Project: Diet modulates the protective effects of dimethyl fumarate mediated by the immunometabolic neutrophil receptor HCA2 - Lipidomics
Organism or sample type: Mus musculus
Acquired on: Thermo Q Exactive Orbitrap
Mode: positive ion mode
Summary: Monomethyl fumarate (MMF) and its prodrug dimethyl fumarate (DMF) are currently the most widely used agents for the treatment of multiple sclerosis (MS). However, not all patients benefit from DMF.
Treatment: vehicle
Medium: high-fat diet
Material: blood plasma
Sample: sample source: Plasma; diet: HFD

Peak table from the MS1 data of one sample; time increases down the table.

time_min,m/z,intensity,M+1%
17.14,646.612,2.1e6,42
17.14,624.630,1.2e6,43
17.14,606.620,3.3e5,42
17.17,1055.301,3.7e5,93
17.17,1054.300,3.4e5,-
17.17,684.628,3.2e5,42
17.21,910.752,3.5e5,64
17.21,701.549,2.2e5,-
17.24,915.707,9.6e5,61
17.26,769.612,4.1e5,55
17.26,747.631,3.7e5,58
17.26,729.581,1.6e5,56
17.29,870.696,6.9e6,53
17.29,892.677,7.7e5,54
17.29,976.775,4.1e5,65
17.29,960.666,3.2e5,55
17.29,751.625,2.7e5,44
17.29,819.723,2.0e5,18
17.32,690.638,4.4e6,45
17.32,668.656,3.1e6,44
17.32,650.645,4.4e5,43
17.32,733.613,4.3e5,51
17.32,773.603,2.5e5,48
17.32,866.700,2.3e5,-
17.32,986.758,2.1e5,66
17.32,836.697,1.7e5,-
17.32,907.735,1.6e5,28
17.35,1326.261,2.9e5,99
17.38,658.612,9.6e6,46
17.38,618.619,4.1e6,44
17.38,636.630,2.0e6,45
17.38,1294.234,4.3e5,92
17.38,600.608,4.2e5,48
17.38,674.585,2.9e5,46
17.38,867.706,2.8e5,56
17.38,939.763,2.2e5,74
17.41,1012.773,1.7e5,65
17.46,829.717,2.9e6,54
17.46,917.722,1.7e6,62
17.46,912.767,1.2e6,60
17.46,851.700,6.3e5,55
17.46,933.697,1.9e5,57
17.48,791.617,1.0e6,52
17.48,786.662,8.2e5,64
17.54,848.696,5.1e5,59
17.56,858.692,2.3e5,62
17.56,707.595,1.6e5,52
17.59,647.559,7.7e5,40
17.59,962.757,3.6e5,72
17.59,984.741,2.9e5,59
17.59,1006.723,2.0e5,75
17.62,919.737,4.5e6,61
17.62,879.745,1.7e6,60
17.62,893.722,1.7e6,56
17.62,914.782,1.3e6,64
17.62,634.650,5.8e5,47
17.62,853.730,5.8e5,65
17.62,813.686,4.7e5,-
17.62,935.710,4.2e5,55
17.62,888.767,4.1e5,59
17.62,548.504,3.8e5,40
17.62,656.632,3.0e5,42
17.62,956.804,1.9e5,58
17.66,994.332,3.0e6,94
17.66,689.570,3.8e5,46
17.66,988.775,2.9e5,59
17.66,684.614,2.2e5,58
17.66,1010.756,1.7e5,60
17.68,715.587,5.9e5,43
17.68,710.630,3.6e5,53
17.68,836.652,2.3e5,-
17.71,628.375,1.0e6,42
17.71,906.720,7.5e5,55
17.71,911.674,6.7e5,62
17.71,965.807,4.2e5,70
17.74,960.786,2.9e5,63
17.74,605.549,2.1e5,42
17.77,660.627,7.7e5,46
17.77,608.635,6.6e5,45
17.77,1129.319,4.9e5,96
17.77,638.645,4.8e5,45
17.77,1128.318,4.2e5,-
17.77,812.677,3.7e5,-
17.77,630.617,3.6e5,46
17.77,788.654,1.9e5,54
17.80,817.632,4.1e5,58
17.80,1028.807,2.0e5,65
17.83,741.601,5.0e6,50
17.83,736.646,3.6e6,50
17.83,519.441,8.2e5,34
17.83,757.575,5.7e5,-
17.83,439.378,1.9e5,23
17.85,701.548,1.8e5,42
17.89,704.653,1.8e5,48
17.91,838.668,2.5e5,72
17.91,682.670,1.7e5,55
17.94,830.698,1.2e6,53
17.94,852.681,1.9e5,-
17.96,650.644,8.8e6,47
17.96,1322.263,5.1e6,90
17.96,614.623,1.9e6,51
17.96,688.599,8.3e5,52
17.96,804.684,4.5e5,46
17.96,1391.238,4.3e5,113
17.96,740.613,3.7e5,-
17.96,709.693,3.3e5,51
17.96,602.622,3.0e5,45
17.96,264.268,2.5e5,-
17.96,708.697,2.2e5,-
17.96,876.590,1.9e5,-
17.96,944.576,1.8e5,70
17.96,739.620,1.8e5,-
17.96,1026.786,1.8e5,53
17.99,762.660,2.5e6,47
17.99,767.615,2.4e6,53
17.99,880.714,1.5e6,55
17.99,912.764,9.5e5,59
17.99,1417.252,5.2e5,101
17.99,575.503,2.7e5,-
17.99,735.569,2.5e5,67
17.99,1006.781,2.0e5,60
17.99,884.709,2.0e5,70
17.99,844.649,1.7e5,-
17.99,902.696,1.7e5,58
17.99,954.787,1.6e5,51
18.03,917.720,1.7e6,66
18.03,895.735,1.5e6,63
18.03,922.756,1.2e6,-
18.03,601.518,6.1e5,44
18.03,891.704,5.7e5,63
18.03,917.795,4.9e5,-
18.03,887.673,3.3e5,41
18.03,869.720,3.1e5,59
18.03,832.706,2.3e5,39
18.03,886.750,2.0e5,75
18.03,933.694,1.6e5,-
18.05,1443.268,9.1e5,94
18.05,817.605,2.9e5,78
18.05,862.709,2.6e5,74
18.05,978.790,1.6e5,-
18.08,809.606,1.2e6,-
18.08,599.503,1.0e6,42
18.08,699.594,9.2e5,41
18.08,721.577,8.5e5,45
18.08,491.409,6.5e5,36
18.08,771.649,4.5e5,59
18.08,838.692,3.2e5,61
18.08,843.647,2.8e5,-
18.08,657.579,2.4e5,43
18.08,1565.274,1.8e5,39
18.10,843.732,5.4e5,60
18.10,671.576,1.6e5,-
18.13,711.569,1.7e6,52
18.13,846.694,1.3e6,56
18.13,1128.856,2.0e5,80
18.13,965.721,1.7e5,56
18.16,872.710,1.6e6,57
18.16,894.690,1.7e5,44
18.21,1069.351,1.7e6,91
18.21,1068.350,1.5e6,-
18.23,856.715,7.1e5,63
18.23,1014.788,3.1e5,66
18.23,1036.768,2.0e5,78
18.27,919.736,2.2e6,59
18.27,914.781,1.8e6,63
18.27,956.803,2.0e5,56
18.29,1202.335,5.4e5,111
18.29,919.679,4.4e5,65
18.29,914.724,4.3e5,72
18.32,939.704,1.8e6,57
18.32,674.642,1.7e6,46
18.32,934.749,1.6e6,61
18.32,814.692,1.2e6,-
18.32,820.651,5.5e5,-
18.32,622.649,3.7e5,53
18.32,634.649,2.5e5,47
18.32,623.503,2.0e5,-
18.32,955.678,1.9e5,61
18.32,1040.801,1.8e5,54
18.32,644.631,1.5e5,-
18.35,652.660,1.4e6,48
18.35,846.730,8.1e5,51
18.35,888.765,6.6e5,66
18.35,762.660,4.9e5,-
18.35,855.741,4.5e5,46
18.35,806.738,3.3e5,69
18.35,885.637,2.5e5,85
18.35,824.747,2.0e5,-
18.39,833.583,2.9e6,69
18.39,864.707,2.5e6,59
18.39,1612.230,1.9e6,113
18.39,869.662,1.8e6,67
18.39,854.676,1.7e6,63
18.39,881.759,8.1e5,58
18.39,713.549,6.6e5,51
18.39,853.680,6.6e5,-
18.39,777.617,5.8e5,56
18.39,840.684,4.4e5,66
18.39,890.778,4.3e5,48
18.39,671.502,4.0e5,-
